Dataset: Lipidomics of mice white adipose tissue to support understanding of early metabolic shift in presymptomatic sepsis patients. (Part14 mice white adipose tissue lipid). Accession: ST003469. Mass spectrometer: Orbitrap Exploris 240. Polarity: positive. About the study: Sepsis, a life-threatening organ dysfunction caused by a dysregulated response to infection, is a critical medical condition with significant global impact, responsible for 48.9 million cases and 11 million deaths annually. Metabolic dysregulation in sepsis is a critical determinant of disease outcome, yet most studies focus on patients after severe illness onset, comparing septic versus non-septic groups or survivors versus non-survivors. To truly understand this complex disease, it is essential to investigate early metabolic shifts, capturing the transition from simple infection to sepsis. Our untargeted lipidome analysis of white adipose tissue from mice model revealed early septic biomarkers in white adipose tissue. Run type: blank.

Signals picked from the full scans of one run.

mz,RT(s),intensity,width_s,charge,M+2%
753.546,896,4.3e5,7,1,27
1351.258,896,1.6e5,3,1,-
1336.245,896,1.5e5,4,1,-
1364.279,897,1.5e6,5,1,-
757.649,897,2.5e5,7,-,-
1147.327,897,1.2e6,5,1,62
1146.327,897,1.1e6,5,-,-
1202.391,897,2.0e5,4,1,-
1340.298,898,4.6e5,5,-,-
1338.301,898,2.5e5,5,-,-
1394.363,898,1.3e5,3,-,-
1398.266,899,1.4e6,16,-,-
1455.330,899,7.0e5,17,-,-
1457.328,899,6.4e5,17,1,43
1275.430,899,5.1e5,3,1,70
1274.428,899,3.9e5,3,-,-
1246.394,899,1.6e5,3,1,89
811.104,899,1.6e5,23,-,-
1029.772,899,1.3e5,5,2,-
1445.401,899,1.1e6,4,1,-
1260.396,899,2.1e5,3,1,-
1382.398,900,2.1e5,3,1,-
620.707,901,5.0e5,4,1,-
1306.312,901,2.2e5,10,1,-
1454.329,902,5.0e5,17,-,-
953.264,902,2.9e5,3,2,-
1405.261,902,2.1e5,16,1,-
984.727,902,1.3e5,8,-,-
1041.283,903,6.7e5,3,1,69
1040.283,903,6.3e5,3,-,-
1138.444,903,3.3e5,3,1,98
1304.314,903,1.5e5,10,-,-
1456.329,903,8.5e5,17,-,-
774.568,903,1.9e5,11,-,-
701.529,903,1.9e5,8,-,-
1364.435,904,8.4e5,4,1,105
1378.446,904,8.2e5,4,1,-
1296.350,904,4.4e5,11,1,-
1337.201,904,3.6e5,3,1,-
1338.240,904,2.9e5,3,-,-
1377.444,904,2.9e5,4,-,-
804.235,904,2.1e5,3,2,-
359.028,904,2.0e5,3,-,-
227.175,904,1.8e5,13,-,-
281.051,904,1.3e5,10,-,-
1006.720,904,1.3e5,14,-,-
1338.318,905,1.0e6,5,-,-
920.312,905,4.3e5,3,1,68
1363.426,905,1.5e5,4,-,-
798.263,905,1.3e5,13,-,-
1394.372,905,2.4e5,7,1,-
1340.303,906,9.1e5,15,1,48
1280.372,906,2.4e5,3,-,-
1278.364,906,1.9e5,3,1,-
1352.347,907,1.2e6,4,1,-
1409.415,907,5.1e5,4,-,-
1408.414,907,3.3e5,3,-,-
1305.313,907,1.9e5,10,-,-
1361.310,907,1.3e5,12,1,-
1248.249,908,1.2e6,7,1,-
1110.360,910,5.5e5,3,1,100
1490.318,910,3.6e5,33,-,-
1095.324,910,1.4e5,3,1,-
1492.314,911,2.2e5,32,-,-
1038.357,911,1.3e6,3,1,87
990.274,911,3.4e5,4,2,-
757.648,911,1.6e5,7,-,-
1398.363,911,1.5e5,25,-,-
1348.447,912,2.4e5,3,1,-
1457.427,912,1.6e5,3,1,-
1447.373,912,1.3e5,11,1,-
675.590,913,3.7e5,4,1,-
670.634,913,2.5e5,4,1,-
936.822,913,1.6e5,10,1,-
691.564,913,1.3e5,3,-,-
841.246,915,1.0e6,4,2,-
1356.310,915,3.1e5,9,-,-
906.849,915,2.5e5,8,1,-
745.547,915,1.3e5,11,-,-
1411.661,916,2.4e5,3,1,-
1488.318,916,2.3e5,33,1,-
1452.463,917,8.7e5,3,1,-
1439.458,917,7.7e5,3,1,74
1438.456,917,5.4e5,4,-,-
1451.457,917,4.2e5,3,-,-
1491.316,917,3.0e5,27,-,-
1432.361,917,2.7e5,7,1,83
1188.284,917,2.2e5,6,1,-
1411.252,917,2.0e5,3,1,-
1410.201,917,2.0e5,3,1,-
1411.615,917,1.9e5,3,-,-
1410.660,917,1.7e5,3,-,-
1278.334,917,1.6e5,5,1,-
1213.465,917,3.4e5,3,1,70
1116.300,918,4.3e5,3,1,40
712.645,918,3.9e5,9,1,-
1114.299,918,3.6e5,3,1,-
1212.464,918,2.7e5,3,-,-
779.234,918,1.4e5,13,-,-
717.601,919,2.0e5,9,1,-
768.709,919,1.7e5,12,1,-
1426.370,919,5.8e5,3,1,-
1482.432,919,1.6e5,3,1,-
1027.283,921,3.7e5,4,2,-
906.682,921,1.4e5,4,-,-
995.331,921,2.5e5,4,1,55
994.329,921,2.2e5,5,-,-
765.094,924,2.2e5,4,-,-
1366.404,925,1.4e6,4,1,-
1184.378,925,4.2e5,3,1,-
1423.467,925,2.4e5,4,1,94
1422.467,925,1.7e5,3,-,-
1112.376,927,7.2e5,4,1,105
648.739,927,4.2e5,3,1,-
623.002,928,4.1e5,4,2,-
1486.202,928,1.6e5,3,1,-
1486.251,928,1.5e5,3,-,-
1486.696,928,1.3e5,3,2,-
680.693,928,1.3e5,6,-,-
1064.793,929,7.1e5,5,2,-
1064.293,929,3.2e5,4,-,-
724.718,929,1.4e5,9,-,-
1230.421,931,1.8e6,3,1,-
1287.485,931,3.4e5,3,1,66
1286.484,931,2.6e5,3,-,-
1272.447,931,2.3e5,3,1,97
1189.317,932,2.2e5,3,1,74
1188.314,933,1.8e5,3,-,-
961.819,934,4.6e5,4,1,23
481.413,934,4.5e5,3,2,-
1440.422,936,7.9e5,3,1,-
1068.350,936,1.8e5,4,1,106
934.881,937,1.6e5,7,1,-
1101.303,937,2.6e5,5,2,-
1203.335,938,1.9e6,3,1,71
1202.335,938,1.5e6,3,-,-
1258.398,938,2.9e5,4,1,-
1187.395,940,4.2e5,4,1,69
1186.394,940,3.5e5,4,-,-
740.676,942,3.4e5,7,1,-
745.628,942,1.7e5,8,1,-
779.237,942,1.4e5,20,-,-
778.609,943,2.4e5,3,2,-
796.740,943,1.6e5,13,1,-
1304.439,943,1.4e6,4,1,-
1360.502,943,1.8e5,4,1,-
1138.811,945,5.0e5,4,2,-
1138.311,945,2.2e5,3,-,-
637.017,948,3.3e5,4,2,-
1142.370,949,1.4e5,3,1,97
870.750,950,1.6e5,9,-,-
1276.354,951,1.2e6,4,1,-
1333.416,951,3.6e5,4,1,85
1332.416,951,2.6e5,3,-,-
754.692,951,1.7e5,10,-,-
1260.413,952,2.5e5,3,1,-
1175.318,952,1.4e5,5,-,-
896.770,953,4.2e5,4,1,-
1175.820,953,3.7e5,4,2,-
901.725,953,1.7e5,4,1,-
1101.808,953,1.3e5,5,1,47
770.709,953,1.3e5,15,-,-
728.659,954,1.8e6,9,1,14
721.553,954,1.4e6,10,1,16
683.601,954,1.1e6,10,1,14
1378.459,954,7.7e5,4,-,-
726.643,954,1.9e5,5,-,-
727.643,954,1.6e5,5,-,-
1379.459,955,1.1e6,3,1,81
741.652,955,2.1e5,5,-,-
1434.518,955,1.8e5,3,1,-
1420.485,955,1.3e5,3,1,-
989.849,955,4.7e5,4,1,27
495.428,955,3.5e5,4,2,-
954.833,957,1.6e5,12,1,-
862.269,958,2.0e5,3,2,-
898.771,959,5.8e5,7,-,-
903.726,959,3.8e5,7,1,-
919.702,959,2.1e5,10,1,36
1218.390,961,1.3e5,3,1,-
1350.372,962,9.1e5,4,1,-
1407.437,962,3.4e5,4,1,92
1406.435,962,2.4e5,4,-,-
1392.400,962,1.8e5,3,1,101
768.708,963,4.9e5,8,1,-
824.770,963,2.2e5,9,1,-
789.637,963,1.3e5,8,1,-
1452.478,965,5.3e5,3,1,-
899.784,966,7.5e5,7,2,-
899.279,966,3.5e5,3,-,-
1249.841,966,2.1e5,4,2,-
794.722,966,2.1e5,8,1,-
851.710,966,1.8e5,5,1,-
867.685,966,1.4e5,3,-,-
846.755,967,3.4e5,5,1,25
820.738,967,2.3e5,10,1,-
877.726,968,4.3e5,5,1,-
893.701,968,3.3e5,5,1,24
825.696,968,1.3e5,9,1,-
872.771,969,8.7e5,5,1,21
914.819,969,1.5e5,5,1,-
898.786,969,8.8e5,5,-,-
903.741,969,4.8e5,5,1,20
919.716,969,3.4e5,5,1,23
954.848,969,3.4e5,5,1,-
928.833,969,3.0e5,5,1,-
940.832,969,1.7e5,5,1,-
1424.391,972,6.6e5,3,1,-
782.724,972,3.6e5,9,1,21
1468.418,972,1.7e5,3,1,-
1480.453,972,1.5e5,3,1,-
1466.418,972,1.4e5,3,-,-
787.678,973,2.4e5,9,1,-
1286.849,973,1.5e5,3,2,-
1100.312,974,1.9e6,4,2,-
936.289,975,4.1e5,3,2,-
808.739,975,1.9e5,8,1,-
926.802,978,2.8e5,10,1,-
931.757,978,1.8e5,7,1,-
1324.358,979,2.3e5,4,2,-
1326.357,979,1.8e5,3,2,-
687.507,980,1.5e5,5,-,-
849.519,980,1.5e5,11,-,-
1137.322,981,1.7e6,3,-,-
202.078,981,1.1e6,7,1,-
870.834,981,8.4e5,4,-,-
723.535,981,2.5e5,297,2,-
203.086,981,2.2e5,6,-,-
767.562,981,2.0e5,5,-,-
919.731,981,2.0e5,4,-,-
735.538,981,1.9e5,5,-,-
720.539,981,1.9e5,6,3,-
682.515,981,1.8e5,5,-,-
487.393,981,1.8e5,5,-,-
861.631,981,1.8e5,4,-,-
570.547,981,1.6e5,3,-,-
535.335,981,1.5e5,6,-,-
740.220,981,1.4e5,10,-,-
464.374,981,1.4e5,31,-,-
760.551,981,1.4e5,9,-,-
803.589,981,1.3e5,4,-,-
884.855,981,1.3e6,4,-,-
833.747,981,1.1e6,4,-,-
856.819,981,8.3e5,3,-,-
899.876,981,5.0e5,3,1,-
855.815,981,4.9e5,4,-,-
913.895,981,4.7e5,3,1,-
849.721,981,4.7e5,4,-,-
774.566,981,2.5e5,4,-,-
902.741,981,2.4e5,3,1,-
892.713,981,2.1e5,3,-,-
726.532,981,1.9e5,5,-,-
665.498,981,1.9e5,5,2,-
782.083,981,1.8e5,16,-,-
716.522,981,1.7e5,6,-,-
985.233,981,1.6e5,10,-,-
964.711,981,1.4e5,6,-,-
748.543,981,1.3e5,23,-,-
796.739,982,1.1e6,6,1,16
852.801,982,5.7e5,5,1,25
973.297,982,5.5e5,3,2,-
1499.412,982,4.1e5,3,-,-
838.785,982,3.1e5,5,1,-
1498.408,982,2.6e5,3,-,-
878.816,982,2.3e5,9,-,-
694.521,982,2.0e5,6,2,-
764.574,982,2.0e5,205,1,-
356.909,982,1.5e5,11,-,-
801.693,983,5.3e5,5,1,-
822.755,983,3.8e5,7,1,-
817.668,983,2.5e5,7,1,-
904.832,984,3.7e5,5,1,22
854.731,984,2.3e5,8,1,-
874.786,985,1.5e6,5,1,25
879.741,985,8.1e5,5,1,19
848.770,985,7.3e5,6,1,-
930.848,985,7.0e5,5,1,24
916.833,985,3.4e5,4,1,-
942.849,985,2.5e5,4,1,31
869.700,985,1.9e5,6,1,-
827.711,985,1.9e5,9,1,-
1361.868,985,1.7e5,3,2,-
890.818,985,1.4e5,9,1,-
900.802,985,1.2e6,4,1,-
905.757,985,5.1e5,5,1,24
956.864,985,5.1e5,4,1,30
895.716,985,4.7e5,5,1,31
921.732,985,3.6e5,5,1,23
928.834,986,1.4e5,4,1,-
1174.331,987,9.9e5,3,2,-
1010.307,989,3.5e5,4,2,-
810.755,991,5.5e5,8,1,19
815.710,991,3.3e5,8,1,21
866.818,991,3.1e5,9,1,25
831.685,991,1.6e5,8,1,-
1211.340,993,6.4e5,3,2,-
954.833,995,1.6e5,7,1,-
1047.317,996,3.1e5,3,2,-
1248.850,999,1.1e6,3,2,-
1248.350,999,4.5e5,3,-,-
824.770,1000,1.6e6,5,1,15
829.726,1000,9.0e5,5,1,15
845.700,1000,4.8e5,5,1,22
866.818,1000,4.1e5,5,1,16
944.865,1000,1.6e5,5,1,-
876.801,1001,1.1e6,5,1,28
880.833,1001,1.0e6,5,1,16
850.785,1001,8.9e5,5,1,-
902.817,1001,7.6e5,5,1,-
881.757,1001,5.8e5,5,1,20
932.864,1001,5.7e5,5,1,23
906.848,1001,5.2e5,5,1,24
855.741,1001,4.7e5,5,1,17
907.773,1001,4.1e5,5,1,-
958.880,1001,4.1e5,5,1,26
897.731,1001,3.0e5,4,1,27
871.715,1001,2.4e5,5,1,-
918.849,1001,2.3e5,5,1,29
892.832,1001,2.2e5,5,1,-
923.745,1001,2.1e5,5,1,39
930.846,1001,1.5e5,4,1,-
1084.326,1003,1.8e5,3,2,-
1285.359,1005,3.8e5,3,2,-
843.742,1008,2.2e5,7,1,-
1121.836,1009,2.8e5,4,2,-
894.849,1009,4.7e5,4,1,22
838.786,1009,4.5e5,9,1,25
1322.369,1009,1.8e5,3,2,-
864.800,1009,1.6e5,6,1,-
773.688,1011,8.0e5,216,1,11
680.634,1011,7.7e5,5,1,14
1354.252,1011,7.1e5,5,1,52
1316.294,1011,4.7e5,3,1,44
700.598,1011,3.6e5,10,1,-
696.608,1011,3.2e5,5,1,-
674.672,1011,2.0e5,3,-,-
703.709,1011,1.4e5,4,-,-
1332.316,1011,9.6e5,3,-,-
1026.995,1011,5.1e5,3,1,32
1337.259,1011,4.2e5,5,-,-
548.504,1011,2.8e5,7,1,-
1158.846,1014,2.2e5,3,2,-
1359.380,1015,1.7e5,3,2,-
852.802,1017,9.4e5,5,1,16
908.864,1017,5.8e5,5,1,18
857.757,1017,5.0e5,5,1,17
873.731,1017,2.4e5,5,1,-
934.878,1017,2.2e5,5,1,28
904.832,1017,2.2e5,5,1,-
883.772,1017,1.9e5,5,1,-
878.817,1017,3.8e5,5,1,-
1396.888,1019,2.9e5,4,2,-
1195.854,1019,2.0e5,3,2,-
866.817,1023,1.7e5,8,1,-
1433.898,1023,1.9e5,3,2,-
1471.406,1028,2.4e5,3,2,-
880.833,1032,6.1e5,5,1,21
936.895,1032,4.5e5,5,1,19
885.788,1032,3.2e5,4,1,21
922.881,1032,1.6e5,4,1,-
901.762,1032,1.5e5,5,1,-
906.848,1032,1.4e5,5,1,-
894.848,1038,1.3e5,8,1,-
964.927,1046,2.7e5,5,1,22
913.821,1046,1.8e5,5,1,-
908.864,1046,3.7e5,5,1,22
922.879,1052,1.4e5,8,1,-
936.895,1060,1.7e5,7,1,25
992.958,1060,1.3e5,9,-,-
993.962,1060,1.4e5,6,-,-
950.911,1064,1.3e5,6,1,-
487.393,1094,1.6e5,142,-,-
710.395,1108,1.6e5,250,-,-
459.362,1127,2.0e5,182,-,-
473.377,1135,2.1e5,180,-,-
897.667,1135,1.4e5,55,-,-
789.577,1136,1.3e5,17,-,-
338.342,1144,1.8e5,215,-,-
839.625,1151,1.5e5,36,1,-
992.741,1168,1.3e5,215,-,-
245.100,1171,1.4e5,266,-,-
811.105,1173,1.4e5,66,-,-
716.519,1177,1.3e5,10,-,-
778.916,1201,1.4e5,14,-,-
753.064,1214,1.3e5,46,-,-
371.241,1221,4.0e5,248,-,-
721.579,1223,4.0e5,299,-,-
740.555,1233,1.5e5,149,-,-
243.942,1239,2.2e5,169,-,-
228.105,1241,7.9e5,189,-,-
294.939,1243,1.8e5,105,-,-
722.582,1256,1.9e5,299,-,-
216.923,1258,3.5e5,192,-,-
332.331,1259,2.1e5,10,1,-
273.167,1259,1.3e5,20,-,-
360.363,1260,1.9e6,117,1,3
295.957,1260,6.9e5,71,1,-
304.300,1260,4.6e5,8,1,-
284.331,1260,2.0e5,6,-,-
310.009,1260,1.8e5,124,-,-
